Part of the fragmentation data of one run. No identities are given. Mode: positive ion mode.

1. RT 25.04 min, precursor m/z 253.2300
over 30%: 138.0902; 181.1810; 196.1446; 235.1906; 236.1506 | 10 to 30%: 139.0706; 178.1253; 180.1462; 195.0656; 211.1052

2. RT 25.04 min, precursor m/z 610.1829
over 30%: 285.0088; 355.0690 | 10 to 30%: 149.0444; 221.0838; 239.0942; 281.0503; 299.0609; 415.0351 | up to 10%: 400.9832; 418.9941

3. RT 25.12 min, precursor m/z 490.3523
over 30%: 195.1374 | 10 to 30%: 371.1621 | up to 10%: 100.1122; 128.9533; 151.1461; 164.9193; 318.3124; 360.1451; 406.3040; 434.2161

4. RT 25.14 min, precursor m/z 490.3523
over 30%: 473.3860 | 10 to 30%: 347.1868; 472.5289

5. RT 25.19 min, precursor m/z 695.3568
over 30%: 597.6305; 635.4056; 637.5641; 677.4579; 678.5388 | 10 to 30%: 580.5217; 610.4020; 636.2767; 659.8686; 660.6046

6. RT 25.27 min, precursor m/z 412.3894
over 30%: 335.2351; 395.2681 | 10 to 30%: 257.1784; 273.1896; 350.3683; 353.3722; 355.3583; 357.2410; 367.2427; 396.3461

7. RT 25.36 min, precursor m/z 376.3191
over 30%: 113.0055; 131.0029 | 10 to 30%: 83.0955; 85.0594; 358.2564; 359.1865 | up to 10%: 95.0850; 275.3315; 293.2686; 341.2047

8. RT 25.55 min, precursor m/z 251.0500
over 30%: 154.1002; 233.1498 | 10 to 30%: 117.0480; 194.2181; 234.2439 | up to 10%: 124.0895; 180.1638; 191.1228; 193.1945; 209.1647

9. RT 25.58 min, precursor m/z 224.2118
over 30%: 110.1025; 124.0606; 138.1008; 152.0937; 167.1040 | 10 to 30%: 164.0468; 181.1573; 206.0141; 207.1142 | up to 10%: 113.0941

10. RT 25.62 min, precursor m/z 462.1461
over 30%: 444.5057; 445.2038 | 10 to 30%: 377.2392; 427.3513; 443.3462 | up to 10%: 195.1420; 341.4014; 342.3654; 402.1950; 453.4277

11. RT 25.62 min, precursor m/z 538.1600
over 30%: 149.0445; 281.0504; 283.0478; 299.0608; 300.0616; 301.0580; 417.0336; 419.8509; 478.8645 | 10 to 30%: 346.9738

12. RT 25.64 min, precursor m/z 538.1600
over 30%: 505.1141; 521.0750 | 10 to 30%: 282.9818 | up to 10%: 281.0506; 281.9933; 478.1432; 519.5723

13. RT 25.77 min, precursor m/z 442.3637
over 30%: 357.1478; 424.3465; 425.2958 | 10 to 30%: 164.9955; 256.1252; 358.1920; 379.3786; 382.3011; 383.3176; 385.2795

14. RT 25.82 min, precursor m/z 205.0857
over 30%: 149.0136; 163.0157; 187.1357 | 10 to 30%: 135.1394; 147.1330; 148.0634; 159.0364; 177.0881; 188.1413 | up to 10%: 121.0542

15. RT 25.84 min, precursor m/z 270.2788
over 30%: 252.2111; 270.2794 | 10 to 30%: 253.2675 | up to 10%: 158.1697; 206.9777; 210.1095; 211.1849; 216.2273; 225.0710; 228.2628

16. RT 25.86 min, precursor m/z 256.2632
over 30%: 196.0739; 238.2599; 239.1660 | 10 to 30%: 139.1526; 154.1497; 196.9882; 198.1231; 214.1549; 220.0533 | up to 10%: 199.2313

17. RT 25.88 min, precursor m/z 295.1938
over 30%: 238.1935; 277.2047 | 10 to 30%: 140.1145; 181.2096; 196.0914; 235.1540; 259.2240; 263.3101; 278.2303 | up to 10%: 141.1256

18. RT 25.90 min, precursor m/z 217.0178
over 30%: 157.0506; 198.1555; 199.1853 | 10 to 30%: 155.2004; 158.0614; 173.0817; 176.0023; 185.1104 | up to 10%: 156.1752; 175.0197

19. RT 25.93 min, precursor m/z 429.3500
over 30%: 340.9974 | 10 to 30%: 312.2426; 318.8679; 369.2380; 370.2274; 371.2060; 373.2562; 411.2970; 412.3059 | up to 10%: 327.1621

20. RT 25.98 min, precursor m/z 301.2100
over 30%: 240.2924; 241.2047; 283.2592 | 10 to 30%: 141.0953; 151.1905; 199.2227; 243.1175; 244.3050; 255.2804; 284.2046

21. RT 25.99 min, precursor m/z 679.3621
over 30%: 184.0729 | 10 to 30%: 128.9532; 301.2101 | up to 10%: 124.9370; 133.0853; 185.0761; 401.1577; 608.3990

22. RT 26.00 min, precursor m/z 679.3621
over 30%: 184.1046; 621.3654; 661.5722; 662.5544 | 10 to 30%: 301.2900; 401.2527; 423.2513; 619.4316; 643.4421; 660.5688

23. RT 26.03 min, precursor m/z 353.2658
over 30%: 335.2480; 353.2629 | 10 to 30%: 151.1232; 317.2936 | up to 10%: 109.1039; 123.0942; 191.1433; 193.1774; 293.1702; 336.3370

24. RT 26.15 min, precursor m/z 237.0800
over 30%: 116.9678; 195.0357 | 10 to 30%: 134.9783 | up to 10%: 152.9889; 237.0831

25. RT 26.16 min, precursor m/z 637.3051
over 30%: 525.1796; 581.2416 | 10 to 30%: 393.0853; 637.3041 | up to 10%: 301.2111; 337.0232; 469.1171

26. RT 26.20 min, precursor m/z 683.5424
over 30%: 353.1521; 353.2647; 359.0275; 427.1891; 573.4151 | 10 to 30%: 221.0832; 341.0165; 355.0690; 409.2224; 429.0858

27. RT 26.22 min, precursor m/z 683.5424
over 30%: 427.1647; 429.1472; 647.5368 | 10 to 30%: 341.0747; 355.0788; 625.5125; 665.5225; 666.3547 | up to 10%: 428.3694; 648.6505

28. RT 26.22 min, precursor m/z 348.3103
over 30%: 113.0596; 136.0612; 151.0963; 154.1197; 206.9769; 217.0173; 330.2758 | 10 to 30%: 133.0850; 152.0988; 164.9258

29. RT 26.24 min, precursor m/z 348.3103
over 30%: 151.0629; 152.1203; 330.2366; 331.2556 | 10 to 30%: 89.1137; 133.1581; 286.3098; 288.2471; 289.1806; 320.3416

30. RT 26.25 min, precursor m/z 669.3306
over 30%: 369.1818; 557.2056; 613.2680; 669.3303 | 10 to 30%: 181.0256 | up to 10%: 245.0933; 283.1090; 301.1560; 313.1197; 501.1428

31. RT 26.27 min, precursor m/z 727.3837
over 30%: 613.2673; 669.3293 | 10 to 30%: 146.9813; 369.1805; 543.4000; 544.4025; 557.2109 | up to 10%: 543.4969; 653.3887; 667.4062

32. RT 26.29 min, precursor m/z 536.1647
over 30%: 149.0445; 281.0504; 299.0610; 344.9757 | 10 to 30%: 167.0550; 221.0839; 359.0276; 415.0355 | up to 10%: 223.0630; 225.0425

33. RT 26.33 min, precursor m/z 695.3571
over 30%: 580.6790; 597.6132; 608.3533; 610.2415; 621.4922; 635.3625; 637.4569; 659.5254; 677.5778; 678.4893

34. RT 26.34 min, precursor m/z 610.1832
over 30%: 355.0690 | 10 to 30%: 149.0444; 221.0838; 239.0943; 281.0503; 285.0087; 299.0609 | up to 10%: 310.2816; 400.9835; 415.0352

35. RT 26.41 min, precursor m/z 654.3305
over 30%: 637.3726 | 10 to 30%: 569.0998; 636.4960 | up to 10%: 542.1232; 580.5126; 594.3681; 596.3135; 610.4323; 619.5801; 638.3778

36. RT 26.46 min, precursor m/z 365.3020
over 30%: 347.2731 | 10 to 30%: 97.0096; 123.1253; 305.2426; 307.2981; 309.2313; 329.2554; 337.3786; 348.2746 | up to 10%: 165.1063

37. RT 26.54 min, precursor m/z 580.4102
over 30%: 496.4592 | 10 to 30%: 524.4353; 525.2777 | up to 10%: 376.2807; 478.4206; 495.7595; 497.4123; 562.3876

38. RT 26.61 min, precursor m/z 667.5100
over 30%: 496.3519; 580.4098 | 10 to 30%: 438.9114; 456.9213; 481.9337; 608.8773; 667.5193 | up to 10%: 106.8840; 359.1079; 524.3487

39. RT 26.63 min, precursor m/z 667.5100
over 30%: 580.4543 | 10 to 30%: 649.4949 | up to 10%: 543.6314; 547.3461; 552.7117; 595.3975; 607.4129; 609.4120; 650.3693; 659.5243

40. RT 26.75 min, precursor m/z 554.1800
over 30%: 537.4506 | 10 to 30%: 536.4919 | up to 10%: 343.3380; 469.4323; 494.0940; 496.5414; 518.7014; 519.4539; 535.5047; 538.1637

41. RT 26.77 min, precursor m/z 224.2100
over 30%: 124.0694; 138.1071; 152.1047 | 10 to 30%: 110.1284; 141.1619; 164.1522; 167.0529; 182.1536; 206.1585; 207.1287

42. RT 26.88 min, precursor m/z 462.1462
over 30%: 445.1835 | 10 to 30%: 443.4369 | up to 10%: 361.3260; 377.1896; 385.3044; 387.0257; 399.2658; 402.3787; 427.3490; 445.9453

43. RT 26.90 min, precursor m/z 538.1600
over 30%: 149.0444; 281.0502; 283.0475; 299.0607; 300.0615; 301.0579; 417.0334; 419.8518; 478.8641 | 10 to 30%: 282.0506

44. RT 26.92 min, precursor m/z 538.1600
over 30%: 505.1152; 521.0883 | 10 to 30%: 426.2961; 491.4584 | up to 10%: 281.0299; 282.0222; 282.9810; 417.3956; 478.1762; 519.7811

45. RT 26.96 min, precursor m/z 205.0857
over 30%: 109.0665; 135.1156; 145.1143; 149.0096; 163.1773; 164.1496; 188.1271 | 10 to 30%: 161.0446; 177.1424; 187.1415

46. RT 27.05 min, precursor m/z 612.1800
over 30%: 221.0837; 355.0690; 356.0693; 357.0664 | 10 to 30%: 149.0445; 239.0945; 285.0089; 287.0063; 299.0608; 301.0578

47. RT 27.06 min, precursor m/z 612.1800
over 30%: 355.0944; 356.1000; 357.0998 | 10 to 30%: 527.2813; 579.2870; 594.3815; 595.3469 | up to 10%: 221.0854; 372.1724; 373.2138

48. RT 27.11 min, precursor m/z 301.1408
over 30%: 151.0349; 185.1501; 189.0928; 213.2094; 218.1140; 241.1383; 243.0170; 245.2241; 257.3044; 284.2856

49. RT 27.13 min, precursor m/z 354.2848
over 30%: 103.0594; 175.1025; 336.3503; 337.2716 | up to 10%: 175.8360; 267.0365; 295.2588; 312.3457; 318.3923

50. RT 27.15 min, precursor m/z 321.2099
over 30%: 303.1845 | 10 to 30%: 177.0974; 261.1343 | up to 10%: 149.0607; 151.1633; 263.1549; 265.2803; 275.2571; 279.0656; 304.1495

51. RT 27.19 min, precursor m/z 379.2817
over 30%: 361.3309 | 10 to 30%: 319.2859; 321.2731; 323.3293; 343.3550; 362.1283 | up to 10%: 235.2617; 307.3045; 333.3098; 334.3637

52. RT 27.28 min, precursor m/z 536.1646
over 30%: 149.0446; 281.0506; 299.0611; 415.0357 | 10 to 30%: 167.0551; 221.0840; 223.0631; 344.9759; 359.0280 | up to 10%: 341.0169

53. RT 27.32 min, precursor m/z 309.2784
over 30%: 95.0854; 109.1010; 113.0595; 123.1165; 137.1322; 165.1634; 183.1375; 291.2676; 309.2751 | 10 to 30%: 151.1478

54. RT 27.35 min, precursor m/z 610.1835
over 30%: 355.0691 | 10 to 30%: 149.0444; 221.0838; 239.0944; 281.0503; 285.0088; 299.0609 | up to 10%: 400.9839; 415.0352; 418.9942

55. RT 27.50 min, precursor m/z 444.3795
over 30%: 311.2936 | 10 to 30%: 164.9208 | up to 10%: 90.0171; 109.0037; 128.9526; 234.9130; 325.3334; 417.8571

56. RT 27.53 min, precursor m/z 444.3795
over 30%: 311.2976; 426.3486; 427.2799 | 10 to 30%: 327.2534; 358.9423; 380.9900; 386.3990; 409.3553; 428.1729; 429.1416

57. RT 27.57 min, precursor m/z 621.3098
over 30%: 565.2830 | 10 to 30%: 603.3495 | up to 10%: 279.1726; 297.1250; 335.2382; 509.2017; 536.0128; 561.3201; 566.2979; 604.4045

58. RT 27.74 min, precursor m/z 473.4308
over 30%: 417.2472; 455.3806; 456.3510 | 10 to 30%: 244.2337; 388.0842; 389.0845; 413.2970; 415.2576; 432.2248 | up to 10%: 173.0972

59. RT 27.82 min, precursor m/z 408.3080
over 30%: 221.1489; 250.1612; 266.1423; 362.2897 | 10 to 30%: 220.1384; 222.1302; 249.1115; 406.3133 | up to 10%: 248.1302; 334.3235

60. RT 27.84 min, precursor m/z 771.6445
over 30%: 487.4010; 687.0228; 689.3688; 711.4048; 712.3314; 753.7068; 754.6140 | 10 to 30%: 384.9372; 713.5885; 714.3427

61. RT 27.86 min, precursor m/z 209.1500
over 30%: 173.1236; 191.1014 | 10 to 30%: 95.0802; 149.0788; 163.1210; 192.1218 | up to 10%: 81.0602; 111.0771; 147.0929; 166.0874

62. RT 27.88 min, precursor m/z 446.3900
over 30%: 428.3476; 429.2950; 430.1338 | up to 10%: 342.0909; 361.1645; 373.2674; 386.3130; 410.3078; 411.3254; 437.3946

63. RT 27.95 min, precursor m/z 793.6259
over 30%: 750.0847; 775.5781; 776.6128 | 10 to 30%: 457.2148; 689.6002; 693.3970; 695.3546; 708.4659; 733.5181; 734.6660

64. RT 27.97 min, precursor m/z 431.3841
over 30%: 244.0766 | 10 to 30%: 163.1930; 173.1584; 209.0905; 228.1645; 342.9991; 413.2520 | up to 10%: 191.1483; 318.9154; 320.9539

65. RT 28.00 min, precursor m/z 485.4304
over 30%: 100.0768; 244.1480; 298.2932; 467.4615 | 10 to 30%: 173.1074; 209.1894; 226.2484; 228.2184; 425.3453; 468.4842

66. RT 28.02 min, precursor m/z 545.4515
over 30%: 160.0331; 487.4408; 527.4514; 528.3760; 545.4495 | 10 to 30%: 142.1127; 255.1046; 356.3979; 509.4709; 511.4863

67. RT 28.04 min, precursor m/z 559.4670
over 30%: 541.4420; 542.4451 | 10 to 30%: 174.1476; 413.4389; 485.3948; 499.4817; 500.9436; 517.4055; 523.8054; 543.1738

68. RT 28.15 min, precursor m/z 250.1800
over 30%: 138.1095; 153.0845; 193.2087; 232.2832 | 10 to 30%: 118.0818; 140.1713; 233.2805 | up to 10%: 176.1873; 177.1804; 218.1473

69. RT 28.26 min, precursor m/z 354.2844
over 30%: 103.0174; 175.0321; 336.3203; 337.2392 | up to 10%: 295.3098; 326.3933

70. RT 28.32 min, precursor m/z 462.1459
over 30%: 445.1722 | 10 to 30%: 405.2638; 406.2770; 444.3703 | up to 10%: 336.3742; 402.1931; 404.3174; 417.9031; 427.2842; 443.3380

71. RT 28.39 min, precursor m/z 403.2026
over 30%: 347.1256 | 10 to 30%: 329.1674; 385.2831 | up to 10%: 283.2604; 284.3181; 291.0519; 348.1201; 368.2842; 384.4145; 386.2529

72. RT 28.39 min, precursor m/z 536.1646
over 30%: 149.0445; 281.0503; 299.0609; 415.0354 | 10 to 30%: 167.0549; 221.0839; 223.0630; 344.9755; 359.0276 | up to 10%: 341.0167

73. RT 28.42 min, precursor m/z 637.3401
over 30%: 165.0307; 353.1868; 581.2832 | 10 to 30%: 241.0618; 297.1242; 525.2208; 637.3420 | up to 10%: 229.0982; 337.0231; 393.0851

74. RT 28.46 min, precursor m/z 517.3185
over 30%: 321.0868; 323.0947; 457.1337; 459.2957; 499.3830; 500.4209 | 10 to 30%: 391.2982; 432.1001; 473.1185; 481.2878

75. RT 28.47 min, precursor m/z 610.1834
over 30%: 355.0694 | 10 to 30%: 149.0445; 221.0840; 239.0946; 281.0506; 285.0090; 299.0611 | up to 10%: 400.9839; 415.0360; 418.9945

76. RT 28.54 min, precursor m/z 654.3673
over 30%: 598.4427; 637.4135 | 10 to 30%: 196.1564; 569.1815; 595.3527; 636.4875 | up to 10%: 567.3419; 594.2416; 596.3594; 597.4778

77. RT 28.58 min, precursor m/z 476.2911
over 30%: 441.3604; 459.3490 | 10 to 30%: 195.2071; 385.3868; 440.5005; 458.4359 | up to 10%: 357.2736; 391.0795; 417.7020; 457.4362

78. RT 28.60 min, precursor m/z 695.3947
over 30%: 594.4943; 597.6118; 637.4340; 677.4138; 678.4707 | 10 to 30%: 571.5632; 575.2669; 595.4530; 610.0994; 635.2073

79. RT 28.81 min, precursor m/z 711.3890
over 30%: 595.6288; 651.4784; 653.3867; 693.2883 | 10 to 30%: 596.5596; 613.6298; 626.4765; 652.4899; 667.7762; 694.1670

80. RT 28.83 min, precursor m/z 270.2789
over 30%: 206.9452; 210.1762; 228.2052; 252.2315; 253.1579 | 10 to 30%: 226.0926; 227.1952; 234.2561 | up to 10%: 168.0857; 211.1901

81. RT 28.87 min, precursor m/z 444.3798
over 30%: 359.1827; 426.3416; 427.2598 | 10 to 30%: 311.2764; 318.2464; 359.9924; 384.0959; 385.3209; 409.3344; 429.1230

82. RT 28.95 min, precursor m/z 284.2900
over 30%: 224.2723; 266.2002; 267.1402 | 10 to 30%: 166.1396; 226.1483 | up to 10%: 157.1061; 211.1602; 227.1881; 239.2314; 242.2146

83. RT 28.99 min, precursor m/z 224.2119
over 30%: 110.1015; 124.1024; 138.0802; 152.1172 | 10 to 30%: 113.1353; 153.0363; 164.1666; 167.1749; 181.2297 | up to 10%: 207.2035

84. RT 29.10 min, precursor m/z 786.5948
over 30%: 311.2548; 769.6095 | 10 to 30%: 183.9750 | up to 10%: 443.4108; 601.5917; 701.1807; 702.2767; 725.7421; 728.5948; 768.3307

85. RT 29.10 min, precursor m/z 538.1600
over 30%: 149.0444; 281.0504; 283.0477; 299.0607; 300.0617; 301.0581; 417.0335; 419.8515; 478.8647 | 10 to 30%: 167.0550

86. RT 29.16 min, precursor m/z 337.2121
over 30%: 319.2803 | 10 to 30%: 291.3027; 301.3311; 320.2324 | up to 10%: 165.1356; 235.2308; 277.1115; 279.1212; 281.2559; 295.0992

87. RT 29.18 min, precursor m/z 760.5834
over 30%: 184.0056 | 10 to 30%: 505.1821; 742.3995; 743.5947 | up to 10%: 281.1525; 283.0665; 503.2473; 504.1928; 575.5507; 675.4216

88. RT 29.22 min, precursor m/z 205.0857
over 30%: 149.0011; 163.1375; 187.2045 | 10 to 30%: 95.0776; 127.1686; 133.0323; 135.1225; 147.1129 | up to 10%: 119.1407; 121.1016

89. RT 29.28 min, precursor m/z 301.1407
over 30%: 283.2755 | 10 to 30%: 241.1678; 244.1858; 284.2138 | up to 10%: 213.1861; 217.1704; 238.2963; 257.3042; 259.2910; 273.2619

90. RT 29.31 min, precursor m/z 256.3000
over 30%: 221.1635; 239.1853 | 10 to 30%: 203.1121; 238.1995 | up to 10%: 97.0703; 137.0589; 157.1388; 179.1283; 196.1725; 220.2240

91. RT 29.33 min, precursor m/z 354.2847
over 30%: 103.0552; 175.1104; 336.3293; 337.2661 | 10 to 30%: 326.3548 | up to 10%: 118.1248; 175.8111; 294.2847; 295.2617; 312.2837

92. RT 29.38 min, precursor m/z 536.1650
over 30%: 149.0445; 281.0504; 299.0610; 415.0354 | 10 to 30%: 167.0550; 221.0838; 344.9756; 359.0275 | up to 10%: 223.0630; 341.0169

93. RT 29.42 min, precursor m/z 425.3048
over 30%: 211.1111; 267.1740; 321.2201; 425.3005 | 10 to 30%: 140.1427; 149.0598; 285.1840; 323.2363; 341.2456; 381.3103

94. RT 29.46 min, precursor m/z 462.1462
over 30%: 445.1505 | 10 to 30%: 444.4694 | up to 10%: 378.0277; 399.2562; 402.0439; 404.1965; 427.3710; 433.4114; 443.3921; 446.0010

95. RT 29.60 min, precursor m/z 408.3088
over 30%: 220.1823; 221.1805; 249.1929; 250.2070; 266.2214; 362.3607 | 10 to 30%: 222.1709; 294.1658; 390.3659; 391.3271

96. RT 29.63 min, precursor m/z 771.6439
over 30%: 585.0647; 686.3849; 712.2675; 727.7244; 753.4198; 754.3494 | 10 to 30%: 516.1570; 577.8676; 713.1123; 760.5645

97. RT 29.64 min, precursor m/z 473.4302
over 30%: 455.4068; 456.3409 | 10 to 30%: 228.2438; 244.1474; 286.3520; 388.0075; 399.2602; 415.3529; 429.2279 | up to 10%: 173.1526

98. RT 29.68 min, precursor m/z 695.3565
over 30%: 597.6426; 608.7231; 610.2193; 635.2228; 637.5086; 639.3594; 650.9924; 676.5871; 677.5612 | 10 to 30%: 571.6324

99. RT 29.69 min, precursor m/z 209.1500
over 30%: 173.1049; 191.1199 | 10 to 30%: 95.0689; 149.0735; 163.1107 | up to 10%: 81.0706; 111.0989; 147.0677; 167.0414; 192.1214

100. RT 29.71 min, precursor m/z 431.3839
over 30%: 228.2080; 244.1068 | 10 to 30%: 163.1199; 173.1627; 209.1667; 227.1768; 321.0518; 343.0274; 413.3848 | up to 10%: 198.2068

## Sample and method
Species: Homo sapiens
Instrument: LTQ Orbitrap Velos
Sample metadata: extract: MPLEx chloroform/methanol, organic phase; material: primary human airway epithelial cells; time: 36 h; method: lipidomics, positive mode, LTQ Orbitrap Velos, HSS T3 column; treatment: mock infection
Data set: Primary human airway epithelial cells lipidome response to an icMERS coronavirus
